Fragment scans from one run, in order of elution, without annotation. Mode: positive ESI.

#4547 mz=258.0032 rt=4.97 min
56.084 14
70.064 14
73.029 14
85.026 14
97.034 27
98.978 100
100.969 14
103.034 14
104.108 14
108.007 14
114.038 14
131.062 14
138.023 14
139.045 14
155.031 14
161.011 14
166.021 14
172.082 14
174.190 12
178.041 14
180.057 12
180.184 12
183.198 12
184.079 12
215.226 14
219.934 14
225.243 14
241.093 14

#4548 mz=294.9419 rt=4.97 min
40.962 33
47.944 29
58.917 29
61.034 29
94.934 33
98.983 33
136.947 67
143.150 33
176.886 33
178.882 100
186.031 29
186.839 29
190.094 29
190.864 33
192.040 29
194.247 29
196.765 33
196.873 33
197.193 29
199.165 29
204.948 29
207.188 29
209.002 29
209.793 29
212.786 29
213.009 29
216.755 29
275.848 33

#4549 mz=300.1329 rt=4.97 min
51.948 33
71.058 33
83.085 33
86.095 33
104.109 67
104.865 33
114.089 33
116.035 33
125.102 33
130.037 33
133.067 33
166.077 67
184.081 100
185.074 29
185.880 29
190.216 33
195.042 29
197.149 29
199.110 29
199.985 29
201.092 29
201.862 33
205.204 33
205.893 29
206.797 29
212.249 33
216.031 33
227.919 33

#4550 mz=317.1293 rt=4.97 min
88.091 20
98.982 40
112.111 20
129.104 20
130.051 20
136.936 20
144.107 20
147.085 40
160.911 40
176.881 100
178.881 100
210.953 17
212.098 17
212.960 17
214.989 17
216.139 17
216.966 17
218.210 17
222.813 17
222.924 17
225.948 17
229.145 20
231.767 20
264.241 20
305.106 20
306.244 20
307.714 20
309.165 20

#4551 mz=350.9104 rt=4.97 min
63.037 25
94.932 100
121.986 25
136.944 50
178.882 25
196.964 25
231.271 25
234.004 21
234.843 21
237.047 21
237.898 21
238.885 21
240.927 21
242.916 21
243.923 21
245.068 21
251.953 21
252.089 21
252.936 25
254.760 21
258.114 21
260.921 21
262.203 21
262.319 21
263.150 21
317.273 25
328.406 25
331.756 25

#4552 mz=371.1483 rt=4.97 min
57.069 25
71.086 25
83.045 25
101.065 50
111.048 75
129.064 50
176.875 100
227.257 21
227.815 21
231.157 21
232.833 21
236.921 21
237.952 21
242.061 21
242.745 21
243.931 21
245.263 21
245.851 21
246.244 21
247.987 21
249.314 21
250.912 21
252.156 21
254.162 21
255.793 21
293.962 25
301.847 25
329.936 25

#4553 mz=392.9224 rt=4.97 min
55.965 25
129.108 25
136.946 100
140.030 25
176.875 25
178.881 50
192.036 25
246.954 25
266.285 21
266.767 21
269.298 21
278.900 21
279.957 21
281.974 21
282.973 21
283.091 21
285.945 21
286.050 21
288.095 21
288.759 21
290.088 21
291.687 21
292.008 21
293.047 25
293.299 21
294.951 50
298.162 21
376.222 50

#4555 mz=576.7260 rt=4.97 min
176.877 100
236.898 12
262.765 12
295.948 12
314.807 12
316.793 24
318.887 12
334.807 24
370.763 12
371.897 12
372.763 48
374.762 12
374.868 12
396.796 12
401.786 10
414.794 12
416.749 12
416.924 10
419.968 10
420.394 10
434.896 12
452.718 48
459.456 12
470.752 12
513.832 12
514.737 12
549.653 12
562.049 12

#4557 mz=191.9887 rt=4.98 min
44.046 86
45.921 86
57.941 86
59.049 86
60.960 86
64.067 86
65.026 86
66.055 86
68.963 86
70.030 86
77.092 86
80.090 86
84.047 100
85.111 100
87.891 86
92.977 86
118.063 100
120.081 100
132.000 86
133.084 86
134.964 86
136.069 86
137.084 86
139.947 86
140.081 86
142.992 86
143.862 86
143.979 86

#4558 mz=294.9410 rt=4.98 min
40.960 33
94.932 33
117.059 67
126.027 33
136.944 67
157.041 33
158.183 67
171.854 33
176.886 33
178.877 100
179.942 33
197.015 29
197.218 29
201.056 29
201.967 29
204.864 29
206.927 29
209.020 29
212.134 29
215.874 29
218.104 29
218.876 29
219.159 29
219.946 29
223.853 29
234.845 33
237.192 33
247.122 33

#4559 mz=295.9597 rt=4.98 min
70.065 33
104.111 33
123.048 33
125.970 33
136.079 100
149.036 67
168.906 33
176.881 33
178.888 67
181.175 29
182.092 33
183.215 29
184.992 29
189.117 29
189.920 29
190.140 29
193.105 29
194.079 29
196.000 29
196.867 29
197.108 29
200.831 29
200.998 29
201.189 29
201.993 29
203.230 29
205.075 29
206.093 29

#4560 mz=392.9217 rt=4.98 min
136.941 100
149.017 33
176.883 100
178.879 100
212.862 29
214.063 29
219.234 29
226.777 29
228.040 29
230.118 29
231.085 29
235.032 29
238.100 29
238.267 29
239.126 29
239.283 29
240.755 29
246.169 29
247.147 29
250.850 29
261.055 29
264.157 29
268.837 29
269.097 29
269.940 29
294.864 67
371.188 33
376.285 67

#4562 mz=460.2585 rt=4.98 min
48.958 20
67.979 20
70.067 20
74.025 20
86.100 40
143.120 60
155.084 40
157.105 80
176.877 100
185.099 40
219.151 20
224.109 40
233.072 20
236.893 20
240.179 20
242.128 80
268.174 20
276.156 20
295.953 20
298.827 20
300.833 40
319.912 20
327.220 80
334.884 20
354.802 20
355.202 60
373.216 40
424.210 20

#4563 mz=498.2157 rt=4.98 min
74.065 6
125.830 6
134.886 6
176.883 6
178.882 12
242.122 12
258.001 6
276.832 6
304.954 6
311.899 5
312.291 5
314.104 6
315.995 5
316.315 5
317.163 5
319.985 5
323.282 5
324.035 5
324.701 5
325.884 5
374.828 6
375.868 6
409.414 6
436.733 12
460.258 6
468.188 6
480.218 6
498.212 100

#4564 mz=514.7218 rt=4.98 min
136.936 7
176.881 100
178.882 21
192.105 7
236.941 7
252.779 7
283.056 7
297.170 7
314.802 14
316.803 14
318.784 7
318.907 14
334.873 14
345.932 7
356.973 7
372.773 7
390.744 7
414.740 7
416.754 21
424.045 7
434.805 7
442.700 14
452.718 21
480.847 7
494.161 7
495.578 7
498.234 14
512.521 7

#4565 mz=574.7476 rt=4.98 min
62.003 25
171.187 25
176.883 50
178.877 50
280.962 50
295.975 25
302.844 25
314.792 50
316.788 50
332.791 25
334.804 25
334.940 25
355.838 25
370.779 100
378.783 25
378.931 25
405.980 25
414.760 75
416.849 25
423.793 21
429.972 50
452.721 50
453.053 25
468.745 25
474.755 25
476.781 25
481.701 25
519.064 25

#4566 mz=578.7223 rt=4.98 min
149.940 17
176.879 69
177.886 17
178.879 35
232.928 17
309.153 17
314.795 17
316.790 17
322.877 17
324.119 17
358.842 17
370.755 17
371.107 15
372.754 35
374.751 17
382.790 17
407.792 15
409.161 15
409.297 15
410.865 15
411.792 15
414.797 15
420.939 17
454.715 100
483.399 17
500.540 17
514.983 17
535.131 17

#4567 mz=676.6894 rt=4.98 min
123.982 7
176.879 42
178.888 7
240.214 14
318.792 7
372.757 7
374.784 7
414.746 7
420.928 7
452.733 21
454.715 49
456.719 14
456.830 14
470.737 7
472.749 14
480.767 7
508.288 6
508.681 100
510.547 7
510.686 14
511.147 6
512.680 6
518.888 7
552.709 21
552.917 7
554.815 7
576.662 7
646.209 7

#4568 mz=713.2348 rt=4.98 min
58.951 43
176.881 100
263.883 50
350.171 50
454.721 50
473.742 50
494.140 50
503.307 50
508.681 50
522.560 43
525.046 43
528.397 43
532.248 43
532.968 43
533.228 43
534.962 43
535.704 43
536.241 43
536.957 43
540.499 43
541.444 43
543.008 43
552.695 50
553.671 50
561.765 50
654.337 50
695.212 50
711.020 50

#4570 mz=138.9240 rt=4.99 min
40.962 100
56.967 10
94.932 52

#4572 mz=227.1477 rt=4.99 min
82.064 6
84.084 100

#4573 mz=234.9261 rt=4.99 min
40.963 40
42.980 17
43.956 17
45.958 17
51.896 17
71.030 17
86.073 20
102.058 20
112.052 20
124.059 20
136.942 100
174.085 40
176.050 17
176.879 20
178.881 100
179.110 17
181.106 17
181.893 20
188.055 20
188.850 17
189.034 17
191.229 17
192.165 17
193.041 17
194.787 17
195.887 17
197.130 17
198.009 17

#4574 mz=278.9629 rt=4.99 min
57.070 7
149.029 100
176.887 5
178.879 16
201.050 7

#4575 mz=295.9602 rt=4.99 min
50.031 10
54.068 10
57.071 12
58.070 12
75.008 24
96.925 12
108.044 12
136.077 24
147.051 12
149.029 100
165.063 12
178.877 24
189.918 12
197.073 10
199.225 10
201.042 12
201.976 10
203.042 10
204.943 10
208.034 10
209.102 10
210.906 10
211.153 10
211.891 10
214.057 10
215.229 10
246.886 12
279.102 12

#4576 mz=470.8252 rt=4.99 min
126.898 13
176.883 100
214.831 13
280.054 13
307.781 11
310.925 11
313.172 11
313.806 11
314.117 11
314.877 13
315.242 11
315.901 11
316.143 13
316.788 11
317.201 11
318.654 11
319.234 11
319.998 11
322.128 11
324.159 11
325.127 11
328.116 11
338.047 11
352.295 13
357.085 13
414.772 13
421.834 13
428.662 13

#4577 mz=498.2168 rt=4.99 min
145.060 5
163.850 5
176.879 23
178.875 5
228.053 5
260.118 5
275.088 5
276.827 5
281.215 5
292.857 5
300.821 5
316.298 4
318.945 4
322.111 4
329.089 4
333.056 4
334.876 4
337.711 4
343.396 5
374.817 9
406.196 5
411.188 9
436.748 9
453.069 9
454.138 5
468.210 9
480.222 9
498.216 100

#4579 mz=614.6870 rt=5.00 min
111.094 10
176.883 100
178.885 10
296.256 10
308.768 10
314.860 10
316.801 19
318.895 19
320.886 10
358.808 10
370.763 19
372.758 10
374.776 10
379.339 10
390.725 10
392.733 19
396.796 10
414.772 10
418.763 10
418.872 10
428.793 10
433.272 10
446.681 19
452.710 48
454.722 38
455.906 10
472.716 29
508.682 38

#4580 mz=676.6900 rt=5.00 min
40.969 4
94.933 4
144.090 4
176.887 24
178.879 12
180.873 4
311.126 4
317.865 4
333.843 4
370.761 8
372.752 4
374.755 4
416.755 4
437.230 4
438.709 4
440.663 4
452.722 21
454.725 36
456.711 4
470.738 4
472.728 4
499.224 4
508.682 100
510.694 12
519.945 8
549.045 4
552.676 17
554.680 4

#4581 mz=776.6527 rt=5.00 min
176.890 18
177.049 6
178.879 6
223.843 6
316.013 6
343.164 6
348.139 6
413.365 6
434.264 6
452.722 6
454.734 6
456.681 6
508.698 12
510.681 50
512.684 6
521.863 12
552.700 12
554.694 12
556.781 6
580.656 6
590.634 100
591.646 18
592.145 6
592.630 23
594.647 6
599.637 6
608.674 80
610.680 12

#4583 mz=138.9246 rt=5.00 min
40.962 100
94.934 49

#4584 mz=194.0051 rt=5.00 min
40.964 100
41.973 29
44.015 29
45.987 29
56.966 33
70.058 33
94.933 67
100.021 33
101.010 33
114.068 33
126.039 33
140.075 29
141.161 29
142.064 29
143.097 29
146.902 29
148.097 29
149.019 33
150.110 29
160.007 29
161.868 29
162.167 29
163.180 29
164.012 33
166.019 29
167.057 33
167.884 29
168.982 29

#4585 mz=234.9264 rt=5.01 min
40.965 25
99.078 50
136.944 100
145.172 21
146.838 21
147.112 25
151.128 21
151.865 21
152.904 21
153.987 21
155.010 21
156.079 21
156.904 21
159.834 21
160.913 21
161.111 21
161.797 21
170.082 25
171.141 21
172.100 21
174.088 21
176.879 50
177.835 21
178.884 100
179.039 21
180.138 21
192.969 21
221.864 25

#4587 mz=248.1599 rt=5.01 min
60.082 8
85.030 100
103.041 14
144.107 7

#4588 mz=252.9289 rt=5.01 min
75.025 25
85.032 100
94.930 50
96.084 50
103.041 50
123.917 25
124.108 25
144.082 25
156.816 21
159.980 21
160.945 21
163.852 21
165.133 21
167.126 21
169.826 21
171.953 21
173.096 21
178.875 25
180.021 21
181.192 21
183.849 25
186.816 21
192.902 25
193.191 21
194.906 21
196.067 21
199.921 25
209.114 25

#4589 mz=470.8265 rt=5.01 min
42.064 5
136.942 5
140.040 5
176.879 100
178.886 9
184.070 5
194.894 5
293.796 4
295.281 4
307.341 4
308.281 4
308.686 4
312.719 4
312.930 4
313.818 4
314.042 4
314.790 5
316.798 9
322.749 5
323.292 5
325.273 4
326.128 4
326.816 4
327.180 4
328.269 4
328.865 4
392.107 5
425.044 5

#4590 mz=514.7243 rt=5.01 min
77.067 5
136.949 10
160.902 5
166.052 5
176.877 100
178.882 19
180.869 5
220.919 5
237.220 5
241.894 5
252.317 5
277.110 5
278.816 5
287.161 5
295.240 5
314.802 24
316.788 14
318.905 10
333.961 5
334.876 5
370.776 5
370.931 5
372.765 10
397.417 5
412.670 5
414.763 10
416.746 14
452.733 14

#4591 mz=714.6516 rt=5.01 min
176.881 53
178.911 13
212.794 13
275.932 13
283.929 13
310.038 13
314.810 13
329.250 13
333.958 13
354.776 13
356.859 13
358.829 13
376.865 13
378.209 13
396.807 53
452.721 27
454.706 40
456.698 27
456.815 27
508.656 27
510.677 100
528.756 40
550.754 27
552.705 27
554.680 27
590.633 87
608.680 27
652.652 27

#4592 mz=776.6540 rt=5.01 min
75.071 5
84.866 5
103.024 5
138.913 5
147.155 5
149.885 5
176.883 26
178.877 15
201.979 5
209.759 5
393.745 5
438.538 5
452.721 10
454.715 10
456.737 5
474.725 5
494.783 5
508.688 15
510.702 20
512.664 10
513.721 5
554.700 15
590.637 100
591.648 15
592.619 28
608.663 36
608.864 10
610.665 15

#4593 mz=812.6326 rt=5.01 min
44.954 8
176.883 40
237.146 8
249.075 8
361.208 8
376.765 8
386.950 8
456.827 8
508.681 32
510.686 16
512.788 16
550.764 16
552.699 24
554.676 32
572.717 16
582.607 16
590.630 100
592.647 16
606.674 32
608.666 58
626.738 16
628.752 16
646.616 16
652.649 16
688.621 61
690.633 16
706.646 24
722.915 16

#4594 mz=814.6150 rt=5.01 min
154.173 26
176.881 66
178.879 13
187.143 13
191.988 13
283.221 13
297.825 13
326.725 13
344.381 13
384.731 13
393.162 13
398.797 13
534.725 26
550.764 26
584.614 26
584.722 26
590.647 66
592.643 100
594.643 26
609.679 26
610.679 26
628.709 26
632.715 39
646.609 95
648.612 26
659.607 26
688.617 26
690.610 81

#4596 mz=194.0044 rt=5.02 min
40.962 100
42.035 86
43.007 100
44.973 86
48.040 86
50.981 100
51.984 100
55.941 86
58.917 100
61.078 86
65.940 86
68.007 86
71.055 86
72.946 86
73.059 100
75.045 86
79.893 86
83.058 86
87.893 86
88.025 100
123.017 86
129.002 86
130.074 86
131.078 86
132.969 86
135.108 86
139.089 86
140.991 86

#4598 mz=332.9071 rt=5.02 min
136.942 100
176.875 7
178.879 6

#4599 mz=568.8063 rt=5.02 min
43.938 13
116.012 13
124.893 26
136.945 52
176.883 100
178.877 13
240.077 13
316.803 13
341.253 13
361.264 11
363.053 11
370.760 13
372.773 26
400.727 13
425.974 11
426.122 11
426.700 11
428.461 11
429.104 11
429.212 11
431.474 11
432.905 11
435.673 11
436.862 11
470.737 13
483.572 13
488.989 13
524.009 13

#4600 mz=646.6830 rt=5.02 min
91.112 20
94.927 20
126.052 20
145.867 20
176.883 100
178.877 60
205.109 20
225.758 20
243.120 40
244.032 20
292.366 20
296.026 20
317.088 20
352.840 20
353.429 20
354.170 20
355.912 20
369.168 20
372.757 20
376.252 20
395.266 20
426.720 20
452.709 20
456.972 20
460.689 20
502.784 20
525.909 20
590.633 80

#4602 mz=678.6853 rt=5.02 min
44.046 6
53.935 6
56.009 6
94.930 6
176.877 40
178.871 12
185.177 6
254.130 6
273.186 6
291.860 6
304.895 6
353.126 6
368.005 6
370.746 6
374.757 6
376.759 6
390.352 6
397.328 6
405.974 6
450.986 6
452.715 29
454.721 40
456.716 24
459.047 6
470.755 6
472.733 6
510.686 100
554.696 29

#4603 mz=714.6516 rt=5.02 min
138.129 17
143.038 17
176.883 93
178.888 33
200.124 17
215.849 17
216.019 17
314.810 17
316.850 17
332.824 17
333.735 17
378.067 17
396.801 50
398.791 17
452.712 33
454.715 33
456.719 33
456.821 33
458.797 17
471.161 17
472.852 17
474.740 17
476.763 17
494.790 33
508.684 33
510.699 66
554.700 33
590.640 100

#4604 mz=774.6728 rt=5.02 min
173.897 5
176.881 35
178.877 5
180.877 5
228.174 5
238.015 5
244.072 5
250.212 10
315.858 5
329.742 5
332.230 5
335.815 5
452.709 15
454.712 15
470.761 10
472.752 20
508.684 55
510.693 20
550.692 26
552.702 82
554.706 15
570.724 10
590.640 100
591.638 10
606.664 78
608.673 25
650.672 20
652.677 10

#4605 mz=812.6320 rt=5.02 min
176.881 20
178.881 10
197.801 5
285.805 5
358.747 5
376.424 5
414.791 5
416.717 5
508.684 10
510.693 10
550.675 5
552.712 15
554.690 10
556.803 5
564.724 10
582.617 10
584.603 10
590.630 100
592.654 10
606.660 31
608.659 77
628.741 10
646.609 20
652.677 10
688.617 37
690.603 15
706.639 10
774.545 10

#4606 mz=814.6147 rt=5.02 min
166.948 7
176.879 35
178.877 7
204.190 7
215.026 7
235.259 7
279.191 7
286.252 7
356.424 14
397.479 7
416.488 7
436.125 14
437.121 7
452.784 21
510.677 14
534.722 14
549.660 7
550.738 7
570.241 14
590.630 28
592.637 100
608.659 14
610.675 35
646.606 68
648.616 14
674.091 14
690.622 71
692.640 21

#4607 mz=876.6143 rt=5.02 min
136.942 15
176.884 15
178.877 7
215.959 7
237.213 7
375.799 7
389.808 7
396.054 7
452.832 7
470.828 7
476.226 7
592.637 36
594.276 7
594.653 22
601.996 7
602.617 7
608.666 7
610.661 22
612.660 22
646.602 100
648.598 57
659.611 15
660.586 29
661.590 15
690.585 83
692.628 69
708.631 15
710.660 15

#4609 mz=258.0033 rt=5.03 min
69.024 50
98.980 100
100.066 50
128.929 50
146.157 50
149.947 50
157.061 50
166.984 43
168.028 43
169.026 43
203.148 50
204.066 50
222.082 50
222.958 50
223.111 50
223.912 50
224.815 100
225.024 100
225.222 50
226.883 50
226.984 100
227.171 100
227.285 50
228.070 50
228.994 50
229.209 50
229.830 50
229.999 50

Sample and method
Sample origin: Homo sapiens
MS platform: ABI Sciex 6600 TripleTOF
Run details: material: breast cancer cells; genotype: YEATS9 knockdown; strain: MCF-7; sample source: MCF-7 cell; chromatography: Reversed phase; ACQUITY UPLC BEH Amide (100 x 2.1mm,1.7um)
Data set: Untargeted metabolomic profile in control and YEATS4 knockdown MCF-7 cells
